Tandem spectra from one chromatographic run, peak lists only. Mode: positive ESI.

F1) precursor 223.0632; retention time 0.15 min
50.0607(0.07)
55.9016(0.06)
125.8815(0.11)
137.8469(0.07)
149.0946(0.14)
161.8904(0.07)
163.0370(0.11)
163.0749(0.17)
164.9152(0.07)
165.0901(0.13)
177.0900(0.20)
208.1249(0.08)
216.2747(0.07)
223.0609(1.00)

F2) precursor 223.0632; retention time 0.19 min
73.9946(0.09)
79.9584(0.09)
121.0392(0.10)
138.0575(0.09)
149.0948(0.13)
163.0383(0.09)
163.0739(0.23)
177.0523(0.17)
195.0644(0.16)
195.1151(0.20)
205.0479(0.16)
205.0842(0.10)
207.0319(0.14)
223.0603(1.00)

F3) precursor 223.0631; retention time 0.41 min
149.0577(0.08)
163.0743(0.08)
163.1100(0.12)
177.0531(0.08)
177.0891(0.14)
181.0844(0.13)
195.1144(0.08)
199.9819(0.08)
205.0841(0.16)
213.0001(0.07)
223.0615(1.00)

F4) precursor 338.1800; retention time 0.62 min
337.1427(0.01)
337.1823(0.02)
337.2202(0.01)
338.1629(0.37)
338.1976(1.00)
338.2332(0.16)

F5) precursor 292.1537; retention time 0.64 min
291.1357(0.01)
291.1714(0.02)
292.1169(0.18)
292.1534(1.00)
292.1857(0.70)
292.2237(0.03)

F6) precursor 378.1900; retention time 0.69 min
112.0747(0.01)
194.1171(0.01)
208.1313(0.01)
234.0732(0.01)
272.0906(0.01)
304.1187(0.01)
304.1552(0.01)
314.1045(0.01)
318.1026(0.01)
318.1364(0.01)
318.1714(0.01)
332.0764(0.01)
332.1145(0.02)
332.1510(0.01)
333.1421(0.01)
334.0905(0.01)
334.1292(0.01)
334.2072(0.01)
342.1343(0.01)
346.1311(0.02)
346.1722(0.01)
350.1246(0.01)
360.1060(0.04)
360.1462(0.03)
360.1821(0.02)
361.1032(0.01)
361.1403(0.01)
378.1910(1.00)

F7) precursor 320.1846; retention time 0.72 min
260.0920(0.01)
274.1088(0.01)
302.1084(0.01)
302.1418(0.01)
320.1873(1.00)

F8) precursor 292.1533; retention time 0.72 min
130.0856(0.02)
218.0808(0.01)
232.0963(0.01)
232.1343(0.01)
234.1142(0.01)
246.1121(0.01)
248.1294(0.01)
260.0918(0.01)
260.1293(0.01)
264.1250(0.01)
274.1064(0.01)
274.1450(0.01)
292.1555(1.00)

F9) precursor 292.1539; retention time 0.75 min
74.0599(0.01)
84.8657(0.01)
116.0703(0.01)
130.0860(0.01)
137.0174(0.01)
142.8658(0.01)
170.2098(0.01)
232.0978(0.02)
246.1130(0.02)
253.1956(0.01)
274.1278(0.02)
275.1369(0.01)
292.1558(1.00)

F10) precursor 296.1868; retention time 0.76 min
62.8888(0.01)
97.9402(0.01)
147.0772(0.01)
152.0701(0.01)
190.1209(0.01)
264.1048(0.04)
268.0969(0.01)
275.2065(0.01)
278.0990(0.01)
278.1398(0.01)
279.0960(0.02)
279.1307(0.01)
296.1850(1.00)

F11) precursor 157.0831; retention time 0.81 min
50.0110(0.02)
51.9532(0.02)
52.9561(0.01)
57.0574(0.02)
74.0405(0.02)
76.8980(0.02)
83.0237(0.02)
97.0272(0.04)
111.0434(0.03)
125.0223(0.03)
126.9056(0.02)
127.1373(0.02)
129.0687(0.05)
129.1013(0.02)
133.0063(0.06)
139.0738(0.03)
142.0762(0.05)
147.0210(0.04)
151.9584(0.02)
157.0828(1.00)

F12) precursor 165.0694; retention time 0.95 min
119.0481(0.01)
119.0844(0.01)
123.0795(0.01)
137.0595(0.02)
137.0695(0.01)
137.0951(0.02)
141.0636(0.01)
147.0436(0.01)
147.0798(0.02)
165.0684(1.00)

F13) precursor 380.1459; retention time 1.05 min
94.8962(0.06)
187.0730(0.08)
291.1322(0.09)
293.1096(0.06)
303.0957(0.12)
307.1252(0.06)
317.0715(0.07)
317.1107(0.23)
318.0964(0.11)
319.1243(0.13)
320.1112(0.12)
321.1056(0.19)
331.0924(0.07)
335.0846(0.15)
335.1216(0.47)
335.1606(0.07)
336.1072(0.09)
337.0977(0.08)
337.1381(0.16)
337.1797(0.06)
345.1070(0.25)
345.1420(0.08)
346.0894(0.09)
349.1008(0.11)
363.0763(0.18)
363.1165(1.00)
363.1549(0.29)
364.1039(0.16)

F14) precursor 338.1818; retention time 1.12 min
191.0688(0.10)
232.0967(0.16)
249.1252(0.08)
265.0824(0.13)
265.1191(0.11)
275.1021(0.19)
276.0875(0.13)
277.1187(0.14)
279.0962(0.19)
279.1369(0.10)
289.1471(0.13)
293.0780(0.10)
293.1136(0.47)
293.1506(0.10)
294.0984(0.15)
294.1318(0.08)
295.1265(0.08)
303.0969(0.20)
304.0827(0.08)
307.0927(0.13)
307.1281(0.14)
307.1593(0.47)
311.1260(0.15)
321.0735(0.10)
321.1085(1.00)
321.1451(0.41)
322.0924(0.24)
322.1288(0.11)

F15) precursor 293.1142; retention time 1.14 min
75.9651(0.03)
104.0693(0.06)
134.0595(0.09)
139.0378(0.03)
141.0535(0.03)
152.0697(0.04)
160.0951(0.07)
166.0854(0.06)
169.0491(0.04)
184.0960(0.04)
194.0796(0.03)
208.0959(0.04)
212.0903(0.10)
220.0949(0.04)
226.1069(0.10)
232.0945(0.03)
233.1291(0.03)
244.1158(0.33)
248.0908(0.07)
249.1229(0.04)
262.0712(0.04)
262.1066(0.05)
262.1269(1.00)
266.1003(0.05)
276.0822(0.12)
276.1188(0.10)
277.0810(0.04)
277.1160(0.09)

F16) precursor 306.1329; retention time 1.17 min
84.0376(0.09)
127.0162(0.10)
149.9943(0.09)
173.0950(0.17)
187.0751(0.09)
201.0889(0.10)
215.1059(0.13)
218.0800(0.14)
234.0754(0.10)
244.0971(0.14)
246.1123(0.15)
247.1060(0.27)
248.1290(0.13)
256.1096(0.10)
261.0868(0.23)
261.1247(0.45)
262.1070(0.14)
262.1499(0.09)
263.1024(0.19)
263.1386(0.29)
275.1016(0.26)
275.1397(0.09)
279.0956(0.16)
279.1338(0.31)
289.0816(0.40)
289.1175(1.00)
289.1510(0.28)
290.1038(0.26)

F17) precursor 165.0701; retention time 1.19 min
109.0640(0.01)
109.1003(0.01)
119.0846(0.01)
123.0798(0.01)
137.0592(0.02)
137.0957(0.02)
141.0652(0.01)
147.0436(0.01)
147.0799(0.01)
165.0688(1.00)

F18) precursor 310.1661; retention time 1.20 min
101.8906(0.07)
106.9051(0.07)
192.1766(0.07)
195.9782(0.06)
204.1019(0.11)
209.0949(0.11)
220.0951(0.08)
223.1100(0.08)
239.1044(0.12)
247.1080(0.15)
248.0926(0.14)
249.1240(0.21)
250.1060(0.07)
251.1034(0.22)
265.0846(0.18)
265.1175(0.52)
266.1007(0.26)
267.1368(0.16)
275.1039(0.21)
276.0870(0.12)
279.0988(0.15)
283.0995(0.11)
283.1302(0.12)
293.0800(0.18)
293.1142(1.00)
293.1489(0.17)
294.0943(0.31)
307.8844(0.07)

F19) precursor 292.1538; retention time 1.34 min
51.9359(0.01)
63.9982(0.01)
78.9575(0.01)
89.9563(0.01)
114.0553(0.01)
117.0534(0.01)
121.0206(0.01)
130.0859(0.01)
152.0280(0.01)
204.1378(0.01)
218.1161(0.01)
224.0896(0.01)
230.1185(0.01)
232.0978(0.01)
246.0768(0.02)
246.1132(0.02)
247.1088(0.01)
260.1502(0.01)
264.0867(0.01)
264.1248(0.01)
274.0733(0.01)
274.1086(0.02)
274.1502(0.01)
274.1816(0.01)
275.1047(0.02)
275.1410(0.01)
281.1115(0.01)
292.1559(1.00)

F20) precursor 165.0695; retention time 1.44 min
109.0645(0.01)
119.0850(0.01)
123.0801(0.02)
137.0592(0.02)
137.0954(0.01)
141.0647(0.01)
147.0440(0.01)
147.0797(0.01)
165.0690(1.00)

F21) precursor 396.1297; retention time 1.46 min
77.0522(0.08)
123.9502(0.10)
138.0171(0.09)
138.0541(0.11)
186.8085(0.09)
217.0845(0.10)
305.1055(0.23)
315.0955(0.09)
316.6971(0.10)
319.0919(0.19)
319.1279(0.11)
333.1053(0.52)
334.0916(0.14)
334.1277(0.09)
335.1213(0.22)
336.1103(0.18)
337.1033(0.36)
337.1404(0.20)
351.1194(0.56)
352.1031(0.22)
361.1037(0.43)
361.1401(0.12)
362.0889(0.15)
365.0969(0.17)
365.1348(0.21)
379.1123(1.00)
379.1525(0.50)
379.1920(0.12)

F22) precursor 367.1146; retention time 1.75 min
277.1167(0.07)
278.1017(0.05)
289.1159(0.05)
293.1125(0.07)
303.0927(0.08)
303.1313(0.07)
304.0819(0.05)
304.1175(0.05)
305.1119(0.07)
305.1487(0.06)
306.0968(0.06)
307.0922(0.08)
307.1283(0.09)
317.1118(0.06)
321.1065(0.24)
321.1426(0.12)
322.0917(0.05)
322.1296(0.07)
323.1587(0.06)
331.0912(0.08)
331.1263(0.09)
335.1209(0.13)
339.1215(0.07)
349.1081(0.52)
349.1335(0.51)
349.1776(0.05)
350.1242(0.06)
367.1111(1.00)

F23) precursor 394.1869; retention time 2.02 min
243.0994(0.08)
275.0920(0.08)
289.1136(0.10)
303.0947(0.11)
307.1279(0.08)
317.1143(0.17)
321.1055(0.10)
331.0909(0.12)
331.1264(0.23)
332.1126(0.12)
333.1456(0.15)
334.1275(0.08)
335.0858(0.09)
335.1224(0.27)
345.1063(0.12)
349.1004(0.22)
349.1384(0.37)
350.1244(0.10)
351.1566(0.11)
359.0852(0.13)
359.1228(0.21)
363.0802(0.09)
363.1191(0.27)
363.1577(0.09)
377.0969(0.32)
377.1344(1.00)
377.1723(0.22)
378.1204(0.17)

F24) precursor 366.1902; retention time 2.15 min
275.1017(0.10)
277.1189(0.12)
289.1192(0.11)
293.1151(0.09)
303.0973(0.16)
303.1328(0.14)
304.1172(0.12)
305.1139(0.12)
305.1505(0.10)
307.0932(0.19)
307.1295(0.25)
317.1146(0.10)
321.1082(0.32)
321.1466(0.34)
322.0942(0.10)
322.1319(0.12)
323.1248(0.09)
323.1614(0.09)
331.0922(0.10)
331.1296(0.20)
335.0891(0.13)
335.1264(0.30)
339.1222(0.09)
349.1034(0.56)
349.1414(1.00)
349.1786(0.14)
350.1279(0.16)
366.1921(0.61)

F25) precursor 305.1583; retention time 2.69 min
173.0961(0.14)
189.0902(0.14)
199.1114(0.14)
199.1434(0.34)
213.0909(0.17)
216.1021(0.19)
217.0857(0.16)
231.1025(0.17)
245.0924(0.34)
245.1292(0.24)
246.1124(0.13)
259.1064(0.51)
259.1436(0.20)
260.0922(0.24)
260.1288(0.25)
261.1247(0.36)
261.1572(0.28)
263.1039(0.17)
273.0882(0.41)
273.1230(0.68)
277.0868(0.14)
277.1196(0.61)
277.1544(0.29)
287.0668(0.41)
287.1030(0.96)
287.1374(1.00)
288.0865(0.16)
288.1210(0.28)

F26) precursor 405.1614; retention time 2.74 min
126.0655(0.04)
146.0808(0.03)
154.0603(0.08)
196.0724(0.03)
197.0791(0.03)
238.0811(0.04)
256.0920(0.08)
286.1024(0.88)
304.1104(0.03)
331.1284(0.03)
341.1103(0.03)
343.1270(0.02)
345.1055(0.03)
345.1407(0.03)
355.1300(0.02)
359.1218(0.07)
359.1593(0.04)
361.1363(0.03)
361.1768(0.02)
369.1054(0.02)
369.1417(0.03)
373.1027(0.03)
373.1414(0.05)
377.1337(0.03)
387.1139(0.09)
387.1543(0.11)
388.1482(0.02)
405.1654(1.00)

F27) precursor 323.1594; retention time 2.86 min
124.0757(0.01)
205.0973(0.01)
207.1145(0.02)
234.1125(0.02)
249.1250(0.02)
260.0937(0.01)
261.1251(0.01)
262.1085(0.01)
263.1046(0.04)
263.1393(0.03)
273.0895(0.01)
273.1240(0.01)
277.1193(0.06)
277.1564(0.02)
278.1014(0.03)
278.1394(0.02)
279.1356(0.02)
281.1150(0.02)
287.0990(0.01)
291.0990(0.05)
291.1352(0.07)
295.0960(0.02)
295.1320(0.02)
305.1172(0.12)
305.1508(0.11)
306.0977(0.03)
306.1303(0.03)
323.1628(1.00)

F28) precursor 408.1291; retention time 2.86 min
194.0801(0.09)
303.0959(0.10)
303.1310(0.10)
317.1115(0.20)
327.1255(0.09)
331.1272(0.24)
335.1255(0.17)
345.1046(0.13)
345.1418(0.22)
346.1280(0.15)
347.1599(0.14)
349.1016(0.12)
349.1396(0.34)
359.1227(0.27)
363.1178(0.28)
363.1562(0.36)
364.1402(0.15)
365.1694(0.15)
373.1395(0.31)
374.1229(0.11)
377.0969(0.14)
377.1352(0.71)
377.1697(0.10)
391.0558(0.13)
391.1112(0.28)
391.1500(1.00)
391.1898(0.28)
392.1357(0.12)

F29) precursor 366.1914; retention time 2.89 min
152.0702(0.01)
250.1057(0.01)
279.1339(0.01)
289.1168(0.02)
291.1339(0.01)
293.1149(0.02)
303.1326(0.02)
304.1178(0.01)
305.1497(0.01)
306.1344(0.02)
307.0923(0.01)
307.1291(0.05)
317.1110(0.03)
321.1090(0.02)
321.1455(0.05)
322.1271(0.02)
323.1633(0.02)
331.1288(0.02)
334.1331(0.02)
335.1251(0.08)
335.1613(0.02)
348.1065(0.01)
348.1480(0.02)
349.1034(0.02)
349.1407(0.15)
349.1781(0.05)
350.1189(0.02)
366.1928(1.00)

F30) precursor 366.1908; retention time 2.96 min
275.1013(0.02)
279.1357(0.01)
289.1181(0.02)
293.1131(0.02)
303.1348(0.02)
304.1189(0.02)
305.1514(0.02)
306.1356(0.02)
307.0945(0.01)
307.1299(0.06)
317.1118(0.03)
321.1088(0.02)
321.1459(0.06)
322.1261(0.03)
323.1630(0.02)
325.1417(0.02)
331.1294(0.03)
335.0883(0.01)
335.1258(0.09)
335.1626(0.03)
339.1590(0.01)
348.1465(0.02)
348.1833(0.02)
349.1036(0.03)
349.1412(0.19)
349.1784(0.05)
350.1252(0.03)
366.1930(1.00)

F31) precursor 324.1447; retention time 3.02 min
124.0749(0.11)
210.1598(0.10)
220.0959(0.10)
236.1251(0.14)
247.1105(0.16)
248.0903(0.12)
251.1040(0.15)
251.1395(0.12)
261.1234(0.11)
262.1057(0.17)
264.1212(0.13)
265.1179(0.43)
275.1029(0.13)
276.0863(0.10)
279.1010(0.13)
279.1341(0.40)
280.1162(0.36)
289.1165(0.15)
290.1024(0.14)
293.1139(0.66)
293.1498(0.26)
297.1168(0.10)
307.0941(0.13)
307.1298(1.00)
307.1692(0.35)
308.1124(0.33)
308.1492(0.10)
324.1464(0.41)

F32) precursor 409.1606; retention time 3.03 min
304.1198(0.11)
317.1126(0.16)
319.1656(0.11)
331.1280(0.23)
332.1138(0.10)
335.1250(0.24)
335.1621(0.14)
345.1455(0.24)
347.1586(0.11)
348.1471(0.15)
349.1032(0.13)
349.1407(0.46)
359.1228(0.32)
363.1178(0.22)
363.1568(0.42)
364.1414(0.14)
365.1740(0.20)
373.1404(0.31)
377.1361(0.68)
377.1733(0.29)
390.1611(0.10)
391.1121(0.26)
391.1519(1.00)
391.1939(0.40)
392.1359(0.16)

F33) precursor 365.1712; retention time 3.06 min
194.1180(0.01)
287.1060(0.02)
291.1360(0.01)
301.1165(0.01)
304.1186(0.01)
305.1144(0.03)
305.1505(0.02)
315.1357(0.01)
319.1302(0.03)
319.1672(0.02)
321.1456(0.01)
329.1131(0.01)
333.1103(0.04)
333.1466(0.06)
346.1681(0.02)
347.1268(0.07)
347.1584(0.08)
365.1738(1.00)

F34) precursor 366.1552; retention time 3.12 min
182.0812(0.08)
260.1292(0.06)
275.1029(0.07)
278.1399(0.07)
289.1164(0.11)
292.1202(0.06)
293.1121(0.13)
303.1348(0.12)
304.1215(0.07)
305.1489(0.08)
306.0999(0.07)
307.0968(0.08)
307.1305(0.26)
317.1154(0.13)
317.1511(0.07)
321.1109(0.08)
321.1469(0.23)
322.1300(0.08)
331.1307(0.13)
334.1319(0.08)
335.0886(0.08)
335.1264(0.55)
335.1624(0.24)
348.1429(0.13)
349.1411(0.58)
349.1782(0.33)
350.1217(0.11)
366.1580(1.00)

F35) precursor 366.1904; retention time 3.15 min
182.0807(0.01)
275.1049(0.01)
276.1241(0.01)
289.1181(0.02)
290.1028(0.02)
293.1147(0.02)
303.1341(0.02)
304.1195(0.01)
305.1505(0.01)
306.1395(0.01)
307.1296(0.05)
317.1151(0.03)
317.1504(0.01)
321.1454(0.04)
322.1285(0.02)
323.1626(0.02)
331.1296(0.02)
332.1147(0.01)
334.1322(0.02)
334.1684(0.01)
335.1256(0.11)
335.1627(0.04)
348.1474(0.02)
348.1821(0.02)
349.1403(0.12)
349.1778(0.06)
350.1245(0.02)
366.1929(1.00)

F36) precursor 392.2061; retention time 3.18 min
333.1446(0.04)
347.1622(0.05)
361.1028(0.04)
361.1414(0.07)
375.1154(0.03)
375.1577(0.11)
375.1942(0.03)
392.2088(1.00)

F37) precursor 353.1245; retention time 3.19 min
242.1014(0.17)
246.1127(0.15)
248.0898(0.17)
248.1264(0.14)
262.1058(0.24)
266.1005(0.14)
276.0844(0.26)
276.1218(0.27)
280.1149(0.21)
280.1548(0.16)
290.0999(0.32)
290.1366(0.22)
294.0947(0.36)
294.1302(0.33)
304.0815(0.16)
304.1170(0.23)
308.1104(0.45)
308.1501(0.29)
309.1446(0.14)
318.0967(0.20)
318.1328(0.36)
318.1686(0.14)
322.0905(0.42)
322.1216(0.43)
335.1601(0.22)
336.1068(0.69)
336.1432(1.00)
336.1797(0.53)

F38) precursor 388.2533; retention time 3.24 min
370.1745(0.18)
388.2490(1.00)

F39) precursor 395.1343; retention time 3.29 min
335.1254(0.48)
363.1201(0.50)
363.1569(0.65)
377.1391(0.72)
377.1709(1.00)

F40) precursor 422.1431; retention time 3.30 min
60.0880(0.17)
90.0096(0.19)
91.0677(0.17)
93.1231(0.16)
110.0599(0.18)
196.0265(0.20)
206.8194(0.20)
239.1170(0.17)
349.1401(0.30)
361.1279(0.28)
362.1241(0.30)
363.1195(0.26)
363.1579(0.36)
366.9813(0.19)
373.1392(0.33)
376.1410(0.18)
376.2101(0.30)
377.1735(0.37)
377.6631(0.18)
379.1921(0.20)
387.1573(0.20)
390.1600(0.32)
391.1495(0.67)
391.1903(0.30)
404.1344(0.31)
404.2114(0.81)
405.1630(1.00)
405.2048(0.40)

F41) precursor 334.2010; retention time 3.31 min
216.1022(0.01)
228.1027(0.01)
232.0957(0.01)
246.0764(0.01)
246.1107(0.01)
256.0943(0.01)
260.0923(0.01)
260.1291(0.01)
270.1118(0.01)
272.1283(0.01)
274.1052(0.02)
288.0893(0.01)
288.1241(0.03)
289.1198(0.01)
289.1533(0.01)
290.1400(0.01)
298.1106(0.01)
302.1060(0.01)
302.1389(0.01)
306.1337(0.02)
316.0846(0.01)
316.1219(0.05)
316.1561(0.03)
316.1925(0.01)
317.1143(0.01)
317.1504(0.01)
334.2014(1.00)

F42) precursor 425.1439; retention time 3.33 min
306.0999(0.22)
316.1206(0.23)
320.1164(0.26)
330.0989(0.23)
330.1363(0.22)
334.0950(0.24)
334.1308(0.20)
344.1136(0.20)
348.1058(0.48)
348.1436(0.41)
362.1231(0.47)
362.1633(0.31)
366.1141(0.40)
366.1572(0.29)
376.0975(0.36)
376.1405(0.25)
380.1362(0.27)
380.1694(0.21)
390.1210(0.30)
390.1574(0.30)
394.1163(0.21)
394.1502(0.51)
394.1953(0.35)
407.1832(0.21)
408.1308(0.53)
408.1675(1.00)
408.2141(0.37)
425.1451(0.70)

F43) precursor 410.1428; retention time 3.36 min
293.1146(0.16)
319.1262(0.12)
332.1147(0.16)
333.1120(0.29)
333.1477(0.27)
334.1284(0.15)
337.1404(0.26)
337.1785(0.12)
346.1313(0.14)
348.1476(0.17)
350.1272(0.16)
350.1639(0.15)
351.1566(0.31)
361.1410(0.36)
364.1786(0.18)
365.1357(0.41)
365.1743(0.27)
375.1528(0.25)
375.1965(0.13)
378.1216(0.13)
379.1142(0.24)
379.1540(0.73)
379.1902(0.12)
392.1363(0.24)
392.2092(0.22)
393.1312(0.23)
393.1698(1.00)
393.2080(0.12)

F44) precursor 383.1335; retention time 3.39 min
124.0750(0.16)
184.0950(0.27)
277.1191(0.19)
292.1184(0.19)
304.1196(0.21)
305.1140(0.25)
306.0980(0.19)
309.1112(0.20)
309.1459(0.25)
319.1289(0.18)
320.1143(0.16)
322.1315(0.20)
323.1246(0.47)
323.1628(0.17)
333.1109(0.26)
333.1469(0.21)
336.1464(0.18)
337.1412(0.48)
338.1239(0.19)
350.1236(0.23)
351.1230(0.55)
351.1533(0.61)
364.1014(0.16)
364.1415(0.29)
364.1778(0.41)
365.1367(1.00)
365.1706(0.82)
366.1584(0.23)

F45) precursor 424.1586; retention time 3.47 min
392.1410(0.93)
393.1686(0.76)
406.1870(1.00)
407.1853(0.85)

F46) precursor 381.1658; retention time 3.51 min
182.8415(0.02)
204.1012(0.02)
289.1577(0.02)
302.1424(0.02)
306.0957(0.02)
306.1725(0.02)
307.1293(0.03)
316.1165(0.02)
317.1194(0.03)
318.1315(0.02)
321.1478(0.05)
331.1326(0.03)
335.1618(0.02)
336.9355(0.02)
348.1100(0.04)
348.1489(0.04)
348.1823(0.02)
349.1415(0.10)
349.1790(0.05)
362.1262(0.04)
362.1631(0.05)
362.1977(0.05)
363.1196(0.04)
363.1577(0.09)
363.1969(0.04)
363.2334(0.02)
375.7792(0.03)
381.1655(1.00)

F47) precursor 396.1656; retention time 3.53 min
305.1126(0.25)
305.1493(0.21)
309.1459(0.20)
319.1289(0.37)
323.1253(0.45)
333.1457(0.22)
334.1278(0.22)
336.1433(0.19)
337.1393(0.72)
347.1263(0.31)
347.1613(0.21)
351.1558(0.30)
352.1357(0.24)
361.1411(0.23)
365.1352(0.90)
365.1725(0.42)
378.1571(0.23)
379.1498(1.00)
379.1890(0.49)
380.1361(0.21)
396.1667(0.84)

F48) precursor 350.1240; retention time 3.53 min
259.1054(0.09)
273.1268(0.16)
277.1180(0.24)
287.0994(0.12)
287.1301(0.10)
288.1233(0.11)
289.1538(0.08)
290.1385(0.10)
291.0975(0.15)
291.1335(0.55)
292.1167(0.11)
301.1185(0.16)
305.1128(0.18)
305.1493(0.43)
306.1307(0.27)
307.1620(0.12)
309.1450(0.09)
316.1184(0.09)
319.0945(0.18)
319.1292(0.96)
319.1666(0.19)
323.1271(0.15)
323.1609(0.11)
333.1071(0.22)
333.1444(1.00)
333.1822(0.29)
334.1282(0.24)
350.1205(0.31)

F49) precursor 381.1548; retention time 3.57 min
78.9026(0.21)
144.0155(0.19)
168.1012(0.24)
217.9331(0.30)
244.9687(0.22)
292.1555(0.20)
293.1492(0.23)
306.1407(0.21)
307.1323(0.39)
320.1494(0.39)
321.1469(0.31)
321.1851(0.21)
335.1290(0.25)
335.1637(0.44)
336.1472(0.31)
348.1073(0.36)
348.1459(0.46)
348.1831(0.30)
349.1024(0.34)
349.1429(0.94)
349.1775(0.32)
362.1247(0.34)
362.1621(0.65)
362.1977(0.67)
362.2339(0.26)
363.1194(0.27)
363.1576(1.00)
363.1954(0.67)

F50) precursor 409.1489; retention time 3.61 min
408.1656(0.04)
408.1960(0.42)
408.2441(0.65)
409.1097(0.18)
409.1557(0.42)
409.1984(1.00)
409.2396(0.47)

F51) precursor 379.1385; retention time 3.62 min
347.1617(0.89)
361.1767(1.00)

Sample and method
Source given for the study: environmental samples
Instrument: Q Exactive
Study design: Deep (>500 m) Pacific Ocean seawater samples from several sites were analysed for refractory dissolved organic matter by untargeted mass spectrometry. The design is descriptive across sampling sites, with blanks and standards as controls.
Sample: material: deep seawater dissolved organic matter; setting: California Current Ecosystem, deep water (>500 m)
Dataset: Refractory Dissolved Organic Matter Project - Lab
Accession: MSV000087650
